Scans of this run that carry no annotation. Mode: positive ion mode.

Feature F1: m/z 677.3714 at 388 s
(184.0737,7); (198.1314,10); (221.0457,8); (229.1427,10); (247.0771,8); (274.1641,10); (297.2395,12); (325.1064,8); (328.2365,12); (347.2190,8); (349.3898,7); (367.2271,17); (377.1807,8); (415.0956,8); (429.2286,7); (458.6552,13); (469.0223,9); (469.1118,8); (487.1439,8); (554.8962,8); (571.2144,8); (582.1386,8); (597.4705,8); (598.2154,8); (645.3486,7); (662.5889,7); (675.4060,12); (677.3706,100)

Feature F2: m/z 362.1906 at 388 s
(184.1392,1); (202.1079,1); (217.0927,3); (220.1174,1); (230.0988,3); (232.1053,1); (233.1141,3); (243.1042,1); (244.1109,11); (244.2083,1); (245.1270,1); (245.2229,1); (246.1283,7); (247.1307,1); (258.1311,1); (260.1138,1); (268.2993,1); (270.1249,2); (270.1712,1); (271.1328,2); (272.1299,1); (277.1053,1); (283.2644,1); (285.1725,1); (332.2215,1); (341.2147,1); (360.2613,1); (362.1896,100)

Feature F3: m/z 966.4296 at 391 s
(233.1900,6); (251.0925,6); (290.1894,7); (318.1390,6); (344.2359,6); (351.2517,6); (365.2205,5); (371.1662,6); (385.1656,6); (385.2372,7); (433.2016,7); (464.2828,9); (493.3176,6); (494.2491,7); (509.3140,6); (521.2050,6); (538.0854,6); (626.1284,6); (629.1995,6); (654.6191,6); (710.8693,6); (730.3506,7); (763.3404,6); (787.3920,6); (846.3723,6); (906.4034,11); (907.4106,15); (966.4315,100)

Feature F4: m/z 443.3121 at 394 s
(223.1093,3); (265.1589,100); (266.1598,29); (267.1628,3); (343.2036,52); (344.2082,14); (345.2086,4); (362.1883,4); (363.1969,4); (383.1597,3); (419.1702,5); (437.1865,4)

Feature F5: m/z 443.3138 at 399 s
(182.1113,8); (185.0681,6); (190.1332,5); (193.1038,5); (197.1278,6); (238.1805,7); (247.1515,5); (257.1835,5); (265.1595,100); (266.1626,30); (269.1883,5); (271.1175,5); (329.1572,5); (339.2321,5); (343.2065,66); (344.2121,17); (345.2339,4); (359.1578,6); (365.1493,5); (380.1732,5); (384.1548,7); (386.2368,5); (397.3279,7); (401.1564,6); (420.1796,9); (437.1908,12); (438.1902,9); (441.3104,4)

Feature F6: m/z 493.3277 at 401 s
(175.1198,6); (184.0721,5); (191.1941,5); (195.1398,5); (196.1220,4); (203.1833,4); (217.1221,7); (217.1938,5); (227.1889,5); (235.1620,4); (244.1112,8); (257.1378,4); (287.2320,5); (303.1252,4); (312.2438,4); (321.0961,4); (321.1861,6); (322.1546,4); (360.1746,12); (361.1463,4); (375.2480,4); (417.2580,5); (446.2197,4); (449.3324,5); (459.3082,4); (491.2057,5); (491.3579,4); (493.3261,100)

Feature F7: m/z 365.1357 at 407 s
(163.1189,5); (189.1221,6); (193.1230,8); (199.1456,13); (201.1698,5); (209.1187,6); (212.1491,5); (213.1631,5); (215.1942,5); (217.1259,7); (223.1447,8); (227.1828,6); (231.1760,5); (240.9147,5); (242.0950,6); (246.1169,6); (255.2103,100); (259.1712,8); (262.1080,7); (273.2184,12); (286.1589,12); (287.1606,8); (287.2353,7); (287.2581,5); (301.2134,29); (349.1783,5); (363.1822,5); (365.1355,23)

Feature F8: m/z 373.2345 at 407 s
(167.0734,2); (184.0753,1); (212.0889,3); (244.1173,3); (269.3085,2); (287.1507,1); (296.2979,1); (303.2248,2); (311.3132,1); (327.1950,3); (329.2584,3); (336.1756,1); (337.1987,4); (347.2455,2); (368.3576,2); (371.2108,2); (373.2342,100)

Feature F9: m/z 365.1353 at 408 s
(177.1267,4); (185.1343,14); (193.1177,7); (199.1470,29); (209.1129,14); (213.1645,7); (215.1782,8); (217.0997,5); (218.0929,8); (222.1122,5); (229.0957,6); (243.0977,11); (245.1504,8); (255.2095,100); (257.2348,6); (273.2212,9); (286.1608,12); (287.2318,8); (288.1844,5); (295.2107,5); (301.2154,24); (304.1479,8); (327.1549,4); (329.1095,5); (349.1890,10); (363.1530,5); (363.2510,6); (365.1353,42)

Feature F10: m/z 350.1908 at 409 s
(191.1450,3); (196.1165,2); (202.0761,2); (215.0790,1); (217.0882,2); (218.1116,2); (219.1111,8); (220.1187,2); (228.0860,2); (230.1026,3); (231.1074,3); (243.2087,3); (244.1134,6); (245.1180,5); (246.1247,13); (247.1281,2); (248.1034,2); (255.2079,2); (259.1353,2); (272.0752,2); (272.1407,5); (273.1523,5); (287.2455,2); (301.2154,3); (311.3086,2); (315.2120,2); (343.2060,2); (350.1896,100)

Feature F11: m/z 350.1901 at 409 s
(190.0858,1); (201.1673,1); (203.0879,2); (214.0662,1); (216.0836,4); (217.0844,3); (218.0996,3); (219.1053,8); (220.1070,2); (220.1324,2); (221.1107,4); (229.1105,1); (230.0943,4); (232.1135,5); (237.1096,1); (243.1052,1); (244.1108,5); (244.1683,1); (245.1206,3); (246.1264,15); (257.1265,2); (258.1253,1); (259.1388,1); (272.1401,3); (290.1021,1); (300.1806,1); (345.1844,1); (350.1897,100)

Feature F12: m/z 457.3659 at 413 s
(175.1051,12); (177.1635,20); (191.1792,21); (201.1630,19); (203.1821,42); (204.1932,13); (205.1588,27); (205.1914,13); (211.1580,12); (217.1611,17); (219.1447,11); (223.1510,11); (232.1816,15); (235.1702,22); (255.2100,23); (277.0072,12); (285.2198,17); (299.2490,12); (303.2302,23); (340.2659,12); (376.2108,15); (391.3326,12); (394.2917,11); (395.2358,12); (409.3469,11); (437.3418,19); (439.3575,25); (457.3703,100)

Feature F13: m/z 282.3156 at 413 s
(196.1271,15); (202.0909,10); (209.8756,7); (217.1578,10); (224.1339,10); (264.9024,7); (282.3185,100)

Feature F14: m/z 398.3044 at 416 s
(171.1216,14); (182.1503,18); (213.1628,17); (218.1041,16); (226.1649,13); (231.1206,12); (231.1681,13); (240.1951,16); (245.0957,12); (248.0954,20); (250.0952,12); (253.1987,18); (271.1351,12); (274.9910,14); (285.0945,12); (299.2202,14); (313.1169,11); (316.2259,12); (317.2336,15); (337.2024,14); (337.2565,12); (339.1772,15); (340.1829,12); (343.2204,33); (357.2423,13); (379.3029,23); (386.1651,13); (398.3057,100)

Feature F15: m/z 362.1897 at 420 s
(181.0996,2); (187.1492,2); (215.0545,2); (219.1209,2); (220.1168,5); (228.0955,1); (229.0988,2); (231.1187,3); (232.0742,2); (234.1250,2); (244.1094,11); (245.0946,2); (245.1157,4); (246.1252,11); (246.1574,2); (247.1276,2); (254.1041,2); (255.0845,1); (257.1980,3); (258.1297,2); (270.1253,2); (301.1367,2); (326.2046,2); (332.3023,2); (356.2422,2); (359.3016,2); (360.1717,1); (362.1904,100)

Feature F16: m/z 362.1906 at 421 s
(167.9921,2); (176.0633,2); (184.0854,2); (189.1223,2); (191.1365,2); (204.1864,3); (216.0977,3); (218.1017,1); (219.1012,3); (228.0980,2); (230.1031,3); (232.1744,2); (243.1056,2); (244.1109,3); (245.1187,4); (246.1295,6); (248.1110,2); (267.1303,3); (269.0785,1); (270.1319,2); (271.2103,1); (286.1544,4); (316.2616,1); (317.1331,1); (336.1787,2); (360.1672,1); (362.1894,100)

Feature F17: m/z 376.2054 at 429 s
(175.0635,2); (187.0542,2); (215.0936,2); (221.1428,1); (228.0983,4); (229.1028,2); (230.0920,4); (234.1263,2); (236.1211,2); (243.2071,2); (244.0217,1); (244.1146,14); (245.1175,6); (246.1284,2); (250.1665,2); (275.2322,2); (286.1390,2); (292.0964,1); (302.1964,2); (307.1562,2); (309.2255,2); (315.0995,2); (340.2414,2); (341.2148,2); (357.2369,2); (359.0112,2); (371.2308,2); (376.2051,100)

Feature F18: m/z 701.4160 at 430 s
(184.0807,6); (205.1180,7); (235.1722,6); (251.1208,5); (293.2262,5); (319.2236,100); (320.2258,15); (327.8888,5); (338.2383,6); (342.1236,5); (363.1476,7); (397.2217,5); (403.2684,5); (404.1307,5); (405.1815,48); (406.1918,9); (407.1922,7); (408.1969,6); (416.2701,5); (457.1249,6); (486.1087,5); (498.4111,6); (517.3594,5); (561.4821,10); (585.3414,7); (589.5279,5); (698.4267,6); (699.4356,6)

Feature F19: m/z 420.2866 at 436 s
(181.1003,2); (195.1225,2); (215.1811,3); (217.1641,2); (242.2010,3); (243.2115,2); (251.0908,2); (251.1719,3); (252.0840,2); (254.0645,2); (257.1925,2); (292.0389,2); (304.2454,2); (309.2984,2); (321.0482,2); (325.2124,2); (337.2648,2); (339.1662,2); (339.2325,2); (340.2248,2); (367.1583,3); (388.1442,3); (393.1922,6); (397.2556,3); (402.2252,2); (402.2723,4); (412.2040,3); (420.2864,100)

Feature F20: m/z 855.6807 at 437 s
(184.0747,4); (268.3018,3); (310.3121,14); (311.3141,2); (353.3116,4); (383.2218,3); (385.3426,100); (386.3448,21); (530.7987,2)

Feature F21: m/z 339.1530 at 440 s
(194.0995,10); (197.0950,12); (217.0757,8); (226.1304,12); (227.0557,11); (233.1135,100); (234.1125,33); (253.0999,8); (253.2304,14); (256.2691,9); (281.2382,10); (293.1167,9); (305.1422,9)

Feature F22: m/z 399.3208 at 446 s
(174.1347,25); (188.0565,12); (188.1737,22); (191.1400,14); (195.1328,19); (201.1590,13); (203.0823,13); (203.1441,18); (221.0974,24); (223.1484,18); (231.0802,14); (231.1168,14); (253.1936,19); (256.2666,100); (257.2266,27); (257.2635,17); (260.0518,18); (271.2051,18); (273.2172,13); (281.0759,21); (283.1448,14); (304.8864,24); (314.0750,18); (321.3287,14); (338.2115,14); (347.2125,14); (353.3215,18); (379.3162,19)

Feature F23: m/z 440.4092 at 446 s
(181.1205,26); (185.1411,23); (189.1608,18); (202.1217,15); (204.0319,20); (205.1105,20); (217.2030,15); (228.1295,14); (237.1247,16); (247.1442,15); (262.8878,15); (266.1587,18); (269.2124,15); (283.2596,70); (297.2589,18); (298.2356,22); (301.1927,18); (304.2008,15); (312.2380,17); (339.2548,15); (340.3240,100); (341.3271,25); (359.3041,16); (367.2225,15); (382.2076,20); (405.3170,42); (406.3248,45); (440.4064,55)

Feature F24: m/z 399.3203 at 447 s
(173.1292,15); (187.1461,16); (193.1035,41); (207.0855,29); (219.1132,19); (220.1186,30); (221.0963,80); (222.1009,21); (229.1004,29); (231.1898,15); (237.1606,13); (238.9560,16); (241.1976,13); (243.2120,13); (254.1332,13); (256.2589,63); (257.2632,18); (261.0663,13); (297.2149,17); (318.2380,21); (338.3476,13); (339.1713,13); (340.3591,13); (380.3171,28); (381.3041,15); (382.3053,14); (384.3392,15); (399.3152,100)

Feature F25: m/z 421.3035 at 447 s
(181.0997,7); (183.1140,8); (184.0694,8); (187.1147,7); (220.1472,9); (227.1774,11); (239.1509,10); (265.1542,9); (265.2131,10); (268.2149,10); (322.1419,8); (345.2347,7); (349.2864,9); (351.2800,8); (363.2558,6); (366.2035,7); (370.7158,12); (376.3106,6); (377.2344,6); (383.2784,7); (388.1471,11); (393.1966,7); (402.1497,6); (405.3159,21); (406.3210,8); (418.2667,6); (419.1606,12); (421.3024,100)

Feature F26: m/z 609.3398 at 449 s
(174.0944,2); (184.0722,3); (220.1421,2); (228.1553,1); (230.0710,1); (231.0825,1); (235.1459,1); (245.1344,1); (259.0057,1); (335.2245,1); (341.1173,2); (355.2271,2); (357.2033,2); (357.9830,1); (360.1750,2); (361.2270,2); (367.6997,2); (427.3516,3); (429.3598,2); (443.3519,1); (457.7786,2); (467.3705,3); (475.7345,1); (476.2427,2); (499.3917,1); (565.3039,2); (575.2114,2); (609.3391,100)

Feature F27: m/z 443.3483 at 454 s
(180.0871,42); (182.1160,46); (183.1231,41); (187.1168,52); (189.1584,38); (195.1264,36); (197.1301,50); (201.1227,96); (203.1024,37); (215.1474,63); (217.2106,38); (229.1282,47); (229.1564,47); (230.1040,37); (237.0927,39); (249.1680,47); (256.2264,33); (261.1551,35); (263.1791,44); (273.2007,43); (285.1877,100); (301.1822,92); (323.2364,34); (369.1609,34); (389.3204,76); (399.3196,39); (407.3347,78); (441.2640,34)

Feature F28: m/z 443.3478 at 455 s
(189.1210,24); (191.1069,25); (195.1172,25); (203.1432,21); (204.1840,21); (205.0880,29); (212.1513,28); (217.1961,23); (229.1169,36); (229.1671,36); (231.0955,22); (233.1519,32); (233.1980,23); (239.1806,100); (243.1321,28); (253.1608,35); (254.1995,24); (273.1889,24); (286.1838,22); (287.1947,34); (301.1813,37); (315.2554,26); (335.2418,22); (348.2780,23); (387.3002,32); (422.2286,21); (425.3294,21); (441.3169,38)

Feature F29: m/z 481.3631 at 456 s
(179.0701,4); (181.0484,5); (181.1071,6); (211.1083,4); (223.1048,4); (227.1059,4); (230.0965,2); (237.0847,4); (243.1147,3); (244.1101,7); (245.1223,4); (257.0877,4); (272.1453,3); (284.1400,3); (302.1080,2); (325.0901,3); (349.7026,3); (357.1472,6); (368.1660,3); (385.2591,3); (399.3261,3); (400.8092,4); (401.1512,3); (411.3185,2); (447.3427,3); (479.3001,4); (479.3602,7); (481.3651,100)

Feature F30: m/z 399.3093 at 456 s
(184.0713,13); (187.1535,6); (201.1332,6); (209.0958,8); (216.1794,6); (230.1604,11); (233.0887,6); (235.1119,6); (245.1371,6); (255.2065,6); (257.2287,7); (258.2092,6); (262.1200,8); (268.3011,9); (269.1053,7); (271.2082,8); (282.1374,6); (297.1488,6); (302.1611,7); (317.0613,6); (337.2258,8); (341.3190,11); (350.1686,6); (359.1738,10); (361.1641,7); (362.2058,6); (384.2057,8); (399.3093,100)

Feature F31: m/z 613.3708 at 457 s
(205.1187,13); (241.1167,11); (255.1718,14); (266.1936,11); (278.1776,23); (301.1511,13); (339.1999,14); (356.2303,12); (360.1719,15); (361.1177,11); (361.2206,17); (367.1430,12); (379.3152,17); (390.0850,18); (391.2934,11); (399.1402,11); (401.1584,12); (416.2509,13); (433.3197,13); (447.3280,11); (554.3969,14); (569.2108,11); (581.4141,11); (593.3872,13); (594.3094,12); (595.3699,25); (610.4054,11); (613.3676,100)

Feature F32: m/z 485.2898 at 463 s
(172.0777,29); (173.1328,30); (194.0815,45); (197.1340,28); (228.0833,27); (229.1078,30); (237.1168,32); (243.1730,30); (244.1160,58); (245.1193,59); (262.1201,34); (264.1247,74); (268.1086,26); (276.1389,35); (297.2280,24); (303.2475,25); (327.1937,26); (327.2311,27); (344.2624,26); (350.1534,37); (363.2248,25); (374.1989,27); (389.3201,29); (482.2447,100); (482.2747,73); (483.2459,33); (483.3000,61); (483.3492,75)

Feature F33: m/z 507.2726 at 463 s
(175.1104,3); (189.1264,4); (194.1487,3); (201.0932,6); (215.1793,8); (223.0952,4); (231.1171,7); (231.1731,4); (243.1161,6); (244.1184,6); (250.1729,4); (271.1245,4); (271.9951,4); (285.0737,4); (305.2619,4); (353.2045,5); (359.1844,10); (361.1818,4); (384.2331,3); (404.3488,4); (409.2071,4); (411.2504,4); (417.2433,3); (477.2423,6); (490.4096,5); (504.3904,6); (505.3054,5); (507.2729,100)

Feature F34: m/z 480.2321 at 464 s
(187.1527,5); (190.0473,5); (207.1174,4); (211.1074,7); (215.1428,5); (229.1582,5); (242.1981,5); (243.1159,6); (244.1124,72); (245.1145,13); (246.1255,12); (256.1109,13); (257.1196,4); (258.1244,6); (259.1332,5); (277.1052,6); (305.1540,10); (306.1681,8); (347.1513,8); (350.1510,22); (351.1598,15); (357.0603,4); (397.3070,5); (477.3261,4); (478.2443,5); (478.3141,5); (478.5015,4); (480.2309,100)

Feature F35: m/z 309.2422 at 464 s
(179.1378,23); (185.1302,22); (199.1464,10); (217.1977,40); (228.2258,21); (259.1990,38); (260.2092,31); (275.1038,18); (275.2905,21); (277.2156,25); (283.1197,16); (293.1782,100)

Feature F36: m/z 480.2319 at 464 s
(186.1322,12); (187.1331,14); (191.1018,9); (211.1478,11); (213.1026,12); (221.1598,15); (236.1341,9); (244.1107,96); (245.1113,16); (256.1299,14); (306.1598,11); (341.1820,9); (347.2514,10); (350.1534,29); (352.2580,8); (356.3198,8); (365.2255,13); (373.0984,17); (390.2210,10); (407.3370,14); (409.3781,9); (423.1719,10); (424.3309,9); (433.3228,9); (446.2425,9); (463.3074,14); (478.2628,20); (480.2304,100)

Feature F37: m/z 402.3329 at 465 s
(217.0944,5); (219.1127,8); (257.2278,5); (263.0931,5); (265.2582,6); (271.0596,7); (271.2438,7); (279.0846,4); (281.0891,3); (282.2794,6); (283.1938,4); (287.1773,4); (300.2875,6); (303.2332,4); (305.1529,7); (319.1924,6); (321.0762,6); (341.1943,3); (343.1638,3); (359.1833,6); (369.4211,7); (373.2466,7); (382.2223,4); (386.1754,7); (387.1507,6); (399.3020,10); (400.3067,7); (402.3342,100)

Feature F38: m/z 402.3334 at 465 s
(167.9949,10); (188.1161,8); (190.0561,8); (199.0624,8); (213.0750,9); (214.1264,8); (228.9821,7); (231.1237,8); (232.1340,7); (249.1637,10); (250.1222,8); (257.2337,9); (261.1389,7); (282.2712,10); (303.2470,11); (318.2424,9); (319.1670,6); (321.1987,7); (324.3035,9); (345.1398,8); (358.2474,5); (366.2068,6); (366.2977,12); (366.4131,13); (386.3206,7); (395.2341,7); (400.3158,22); (402.3340,100)

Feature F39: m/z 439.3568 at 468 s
(175.1595,14); (176.1568,14); (187.1521,10); (201.1244,12); (201.1674,13); (213.1622,22); (215.1754,16); (216.1456,11); (231.1753,11); (232.1777,11); (241.0517,16); (241.1940,25); (243.1447,10); (243.2122,10); (255.2118,28); (257.2335,14); (258.2314,19); (268.2272,14); (269.2305,13); (270.2171,11); (281.1826,11); (282.1928,10); (393.3564,24); (394.3539,12); (406.3237,14); (421.2419,12); (421.3505,19); (439.3529,100)

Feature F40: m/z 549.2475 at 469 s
(171.0933,7); (185.1330,6); (199.1095,4); (235.0797,5); (244.1796,7); (256.2675,6); (265.0602,6); (311.1019,6); (326.2221,6); (328.1572,4); (336.0688,5); (397.0862,6); (420.2464,4); (423.1663,5); (433.2058,5); (437.3033,5); (448.2175,6); (449.2280,7); (461.1897,7); (492.2068,9); (493.2587,19); (499.3623,5); (506.3173,5); (516.3489,5); (521.2504,57); (522.2598,21); (523.2556,13); (549.2493,100)

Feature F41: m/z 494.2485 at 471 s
(179.1567,6); (191.0703,7); (202.0757,7); (208.1696,5); (243.1035,11); (244.1114,100); (245.1171,20); (256.1129,11); (257.1214,17); (270.1292,7); (298.1486,5); (341.1303,6); (341.2085,5); (360.1809,6); (364.1662,21); (365.1735,8); (378.1830,13); (386.1778,6); (388.1992,6); (397.2687,5); (405.2606,6); (431.3481,5); (441.8243,5); (462.9082,6); (476.1841,5); (477.3428,5); (492.2689,6); (494.2476,81)

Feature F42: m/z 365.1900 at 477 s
(178.1210,13); (203.0804,18); (214.1738,9); (215.0848,15); (216.0954,35); (217.0906,17); (229.1069,19); (231.1181,100); (232.1211,29); (233.1356,11); (237.1428,17); (241.1946,17); (245.1328,14); (246.1470,8); (249.1344,17); (255.0805,10); (256.2096,8); (284.2924,19); (294.1129,16); (295.2544,23); (347.2335,11); (348.1934,8); (362.2782,12); (363.2279,11); (363.3735,8); (365.1875,17)

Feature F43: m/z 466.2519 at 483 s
(176.1153,3); (184.0712,4); (197.1428,4); (198.1474,3); (199.1474,3); (215.1984,3); (219.1200,4); (222.0996,3); (229.0846,3); (244.1060,3); (245.1251,3); (246.1279,7); (247.1376,3); (252.1823,3); (254.1037,4); (255.2039,3); (287.1433,4); (291.1971,4); (316.9554,3); (335.1306,3); (342.2986,4); (362.1832,3); (378.1951,4); (397.2199,3); (419.3144,3); (457.7701,4); (464.2775,8); (466.2541,100)

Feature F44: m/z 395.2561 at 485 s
(179.0885,11); (207.1534,9); (220.1191,10); (225.1636,8); (227.1450,11); (232.1253,5); (234.1375,7); (245.1134,8); (249.0897,7); (249.2466,7); (252.1781,11); (259.1408,12); (270.2390,8); (271.2432,4); (297.1441,7); (312.3105,7); (339.1809,7); (363.1602,7); (375.1275,8); (375.3081,5); (376.2157,4); (376.3139,10); (379.2621,8); (380.2261,6); (392.2094,9); (393.1923,5); (393.3384,6); (395.2529,100)

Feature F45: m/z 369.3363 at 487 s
(207.0588,16); (210.1399,32); (213.1629,30); (215.1837,30); (225.1509,30); (226.1199,28); (226.1665,26); (233.1001,35); (246.2229,27); (247.1318,37); (259.1954,23); (262.1448,42); (263.1469,34); (281.1620,31); (281.1899,37); (282.2715,13); (301.2305,20); (308.1530,33); (308.2883,31); (309.1681,23); (311.2281,25); (316.3205,48); (318.2090,49); (323.2133,29); (333.2174,35); (335.1869,24); (344.3799,13); (367.2191,100)

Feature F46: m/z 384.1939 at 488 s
(185.1357,10); (196.1669,13); (202.9906,12); (211.1488,18); (213.1149,12); (216.1701,10); (218.1098,15); (219.0769,11); (219.1198,11); (227.1802,12); (228.0996,9); (232.0760,9); (235.2088,10); (252.0888,10); (281.1731,12); (300.2285,11); (301.2306,14); (311.3144,13); (363.3196,9); (364.3486,10); (381.3200,10); (382.3143,100)

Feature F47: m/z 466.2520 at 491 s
(220.0649,3); (223.0684,2); (223.1440,2); (229.0950,3); (244.1097,7); (245.1159,4); (265.2552,3); (268.1857,3); (282.3296,2); (306.1504,3); (311.1607,2); (311.2916,24); (314.2089,2); (328.3265,2); (335.1835,2); (350.1849,2); (362.2208,2); (367.8353,2); (368.3492,39); (369.3494,3); (370.2374,3); (394.3575,2); (412.3883,3); (415.3158,2); (449.2917,3); (463.3114,4); (464.3123,2); (466.2531,100)

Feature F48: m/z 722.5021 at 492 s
(184.0719,20); (231.1337,19); (232.0626,19); (267.2625,19); (295.2262,24); (342.3329,16); (417.1824,27); (467.3665,19); (506.4217,17); (509.1718,16); (510.4135,78); (510.4474,22); (511.4361,22); (524.4289,28); (528.4302,96); (529.4338,22); (542.4383,100); (543.0684,16); (543.4390,48); (551.5056,99); (552.4984,45); (583.8849,16); (599.5082,30); (600.1908,16); (660.1710,19); (687.1824,17); (719.5017,39); (722.5015,40)

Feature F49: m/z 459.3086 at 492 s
(171.1161,3); (173.0992,4); (181.0885,3); (201.1260,5); (203.1892,3); (217.1912,5); (235.1739,3); (247.1014,4); (249.2574,3); (250.1681,3); (253.2022,3); (258.1891,3); (263.1008,4); (282.1900,4); (293.2153,4); (300.1987,4); (309.3023,3); (339.2732,4); (342.2792,3); (362.3230,3); (363.3418,4); (401.2794,4); (411.3703,5); (439.3366,4); (440.3194,3); (443.1336,4); (457.3669,13); (459.3066,100)

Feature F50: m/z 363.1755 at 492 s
(195.1144,29); (202.0740,18); (204.0808,35); (205.0949,21); (215.0823,42); (216.1031,44); (217.1039,82); (218.0781,25); (218.1041,16); (227.0755,20); (229.0986,100); (230.1024,54); (231.1170,28); (232.0865,21); (240.0877,22); (245.1351,19); (248.1104,16); (254.1157,24); (265.1619,28); (284.2912,45); (305.1469,20); (315.1169,25); (316.1280,21); (317.1281,30); (331.1313,15); (346.1559,20); (347.1597,20); (353.0878,20)

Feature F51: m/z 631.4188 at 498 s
(197.1304,10); (203.0523,11); (220.0687,18); (221.0753,12); (223.0945,9); (225.0849,14); (240.2451,12); (245.2047,12); (249.0942,14); (249.1393,8); (253.1968,9); (300.0873,11); (313.1305,14); (323.2444,9); (360.0351,13); (372.2440,9); (375.3753,11); (504.2919,10); (507.3432,9); (531.2918,9); (564.4045,9); (584.4429,9); (595.3747,11); (628.4744,8); (629.3443,15); (629.4370,9); (629.5100,11); (631.4222,100)

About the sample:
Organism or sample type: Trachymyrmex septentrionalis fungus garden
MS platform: maXis
Method: C18 reversed phase, ESI, maXis Q-TOF
Extract: dichloromethane/methanol
Material: fungus garden
Study: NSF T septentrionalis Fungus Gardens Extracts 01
